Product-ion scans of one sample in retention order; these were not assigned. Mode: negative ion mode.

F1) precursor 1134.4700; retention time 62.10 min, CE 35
M/Z INTENSITY
876.291 1.000

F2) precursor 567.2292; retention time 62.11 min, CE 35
M/Z INTENSITY
309.115 1.000
257.125 0.102
275.169 0.098
291.123 0.073
549.338 0.033
181.091 0.026
213.083 0.021

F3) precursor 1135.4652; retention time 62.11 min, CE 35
M/Z INTENSITY
878.503 1.000
1092.340 0.648
1118.541 0.502
879.272 0.431
1119.460 0.364
732.496 0.343
826.428 0.314
833.363 0.273
1017.611 0.221
517.028 0.217
567.557 0.190
860.425 0.187
749.714 0.185
550.279 0.171
583.406 0.168
463.460 0.161
566.904 0.149
523.148 0.144
782.648 0.141
439.185 0.138
1067.409 0.137
1002.911 0.117

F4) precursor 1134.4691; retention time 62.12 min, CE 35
M/Z INTENSITY
1133.855 1.000

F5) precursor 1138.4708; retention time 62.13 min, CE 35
M/Z INTENSITY
1120.505 1.000
1094.516 0.925
570.070 0.873
879.271 0.798
912.272 0.637
896.537 0.570
707.493 0.170

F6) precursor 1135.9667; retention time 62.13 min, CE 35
M/Z INTENSITY
877.367 1.000
832.613 0.422
567.481 0.366
476.542 0.228

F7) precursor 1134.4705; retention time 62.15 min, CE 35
M/Z INTENSITY
420.323 1.000

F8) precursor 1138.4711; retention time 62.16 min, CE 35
M/Z INTENSITY
1050.680 1.000
879.466 0.829
861.601 0.795
1120.234 0.464
827.965 0.427
961.998 0.353

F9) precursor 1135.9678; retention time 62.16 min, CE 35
M/Z INTENSITY
877.221 1.000
833.146 0.317
981.164 0.235
747.563 0.215
1005.355 0.135
582.959 0.059

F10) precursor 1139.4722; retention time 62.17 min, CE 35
M/Z INTENSITY
881.322 1.000
860.704 0.208

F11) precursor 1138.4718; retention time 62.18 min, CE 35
M/Z INTENSITY
1094.344 1.000
801.476 0.815
835.465 0.529
827.343 0.398
836.556 0.363
525.082 0.304
879.481 0.265
387.149 0.225
1076.258 0.216
862.659 0.167
828.285 0.156
660.178 0.146

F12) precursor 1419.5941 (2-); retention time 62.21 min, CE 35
M/Z INTENSITY
1021.622 1.000

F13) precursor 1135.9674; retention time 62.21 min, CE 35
M/Z INTENSITY
1091.557 1.000
1005.404 0.835
859.134 0.359
341.107 0.306
877.131 0.152

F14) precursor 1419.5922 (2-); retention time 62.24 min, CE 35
M/Z INTENSITY
1400.084 1.000

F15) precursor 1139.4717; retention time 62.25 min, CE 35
M/Z INTENSITY
1121.092 1.000

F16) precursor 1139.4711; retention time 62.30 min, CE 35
M/Z INTENSITY
1121.695 1.000
1033.318 0.787
1051.549 0.528

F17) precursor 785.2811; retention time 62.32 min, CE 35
M/Z INTENSITY
767.346 1.000
509.224 0.854
491.292 0.542
508.321 0.239
733.287 0.233
766.290 0.215
457.246 0.185
751.373 0.172
447.288 0.168
655.458 0.161
490.100 0.143
421.206 0.142
257.149 0.139
379.298 0.110
543.216 0.104
429.035 0.084
387.232 0.077
749.334 0.076
413.229 0.075
327.135 0.067
446.207 0.067
475.331 0.066

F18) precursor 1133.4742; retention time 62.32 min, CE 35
M/Z INTENSITY
1103.177 1.000

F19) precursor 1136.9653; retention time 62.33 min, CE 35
M/Z INTENSITY
878.498 1.000
1092.433 0.920
877.263 0.551
834.365 0.352
1118.226 0.350
833.184 0.314
808.048 0.275
782.533 0.269
723.287 0.242
470.236 0.224
748.405 0.213
1074.253 0.186
1034.595 0.160
601.233 0.157
816.493 0.155
579.022 0.155
860.538 0.118
978.554 0.110
550.487 0.097
1022.227 0.087
1037.683 0.086
1005.493 0.085

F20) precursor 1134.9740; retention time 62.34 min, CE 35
M/Z INTENSITY
777.304 1.000

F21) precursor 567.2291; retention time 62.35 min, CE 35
M/Z INTENSITY
309.100 1.000
310.195 0.231
257.075 0.143
275.155 0.122
549.393 0.089
291.094 0.073
550.370 0.040
276.194 0.032
181.094 0.032
333.354 0.022
258.154 0.021
292.176 0.021
437.398 0.020

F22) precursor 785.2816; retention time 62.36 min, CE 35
M/Z INTENSITY
767.454 1.000
509.292 0.850
491.198 0.554
766.473 0.394
421.231 0.210
490.297 0.203
655.440 0.202
751.406 0.164
257.109 0.160
447.235 0.142
508.351 0.137
733.425 0.134
543.218 0.129
379.259 0.128
457.285 0.113
465.271 0.110
750.767 0.102
413.295 0.092
327.070 0.088
749.184 0.087
741.463 0.081
387.197 0.072

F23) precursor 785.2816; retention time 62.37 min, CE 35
M/Z INTENSITY
767.307 1.000
509.258 0.883
491.182 0.575
768.368 0.387
655.311 0.195
733.355 0.190
751.415 0.178
421.171 0.145
447.206 0.145
510.372 0.138
257.139 0.134
379.106 0.124
457.247 0.111
473.237 0.094
475.193 0.086
413.326 0.084
543.239 0.080
465.267 0.077
327.220 0.077
492.208 0.073
741.376 0.070
656.483 0.070

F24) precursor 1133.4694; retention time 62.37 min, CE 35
M/Z INTENSITY
692.854 1.000

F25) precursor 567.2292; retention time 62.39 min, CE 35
M/Z INTENSITY
309.120 1.000
310.113 0.381
275.182 0.113
549.279 0.094
257.040 0.089
550.286 0.079
276.248 0.055
291.047 0.054
472.138 0.037
292.095 0.034
438.304 0.033
258.064 0.030
489.544 0.023
515.531 0.020
533.415 0.020

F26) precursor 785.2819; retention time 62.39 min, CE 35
M/Z INTENSITY
767.398 1.000
509.209 0.881
491.235 0.619
766.490 0.372
508.320 0.284
733.392 0.229
655.364 0.220
457.147 0.181
447.268 0.161
379.273 0.148
421.269 0.148
490.088 0.146
751.370 0.142
475.326 0.125
465.183 0.106
387.200 0.084
327.166 0.084
257.117 0.083
473.365 0.079
689.291 0.075
345.197 0.072
543.253 0.067

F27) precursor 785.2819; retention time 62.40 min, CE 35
M/Z INTENSITY
767.286 1.000
509.209 0.987
768.414 0.584
491.186 0.534
510.303 0.255
447.190 0.196
733.410 0.183
492.190 0.182
421.186 0.168
655.334 0.143
257.051 0.137
752.309 0.129
751.433 0.116
379.152 0.114
475.272 0.101
413.344 0.099
387.075 0.095
656.390 0.090
457.305 0.089
465.118 0.083
508.218 0.081
473.217 0.081

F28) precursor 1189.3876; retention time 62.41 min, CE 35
M/Z INTENSITY
620.201 1.000
621.244 0.315
930.356 0.261
363.030 0.252
362.036 0.213
1170.289 0.138
931.161 0.109
466.966 0.093
1057.840 0.058
619.548 0.053
423.254 0.043
1171.437 0.043
490.141 0.041
604.557 0.040
534.357 0.040
601.983 0.038
913.062 0.038
514.501 0.036
490.969 0.033
382.139 0.033
672.800 0.033
749.511 0.032

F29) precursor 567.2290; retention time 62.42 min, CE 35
M/Z INTENSITY
309.105 1.000
310.178 0.177
275.201 0.154
257.104 0.133
549.267 0.091
291.025 0.082
437.275 0.038
550.323 0.028
181.050 0.027
533.300 0.025
333.275 0.023
515.237 0.021

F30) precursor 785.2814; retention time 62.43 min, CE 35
M/Z INTENSITY
767.296 1.000
509.188 0.896
491.204 0.501
768.311 0.325
655.299 0.183
510.202 0.180
421.121 0.177
751.374 0.172
257.020 0.151
447.353 0.148
457.237 0.144
733.339 0.130
379.178 0.115
543.281 0.114
492.250 0.082
327.080 0.082
475.267 0.080
473.325 0.070
387.265 0.067
741.384 0.065
465.299 0.064
413.337 0.055

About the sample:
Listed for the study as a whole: Petroselinum crispum, blank sample
Acquired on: LTQ-FT (Thermo Fisher Scientific)
Run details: treatment: cultivation shelf grown, 15N labeled; organism: Petroselinum crispum; cultivar: Paramount; tissue: root
Project: LC-MS analysis of parsley
Accession: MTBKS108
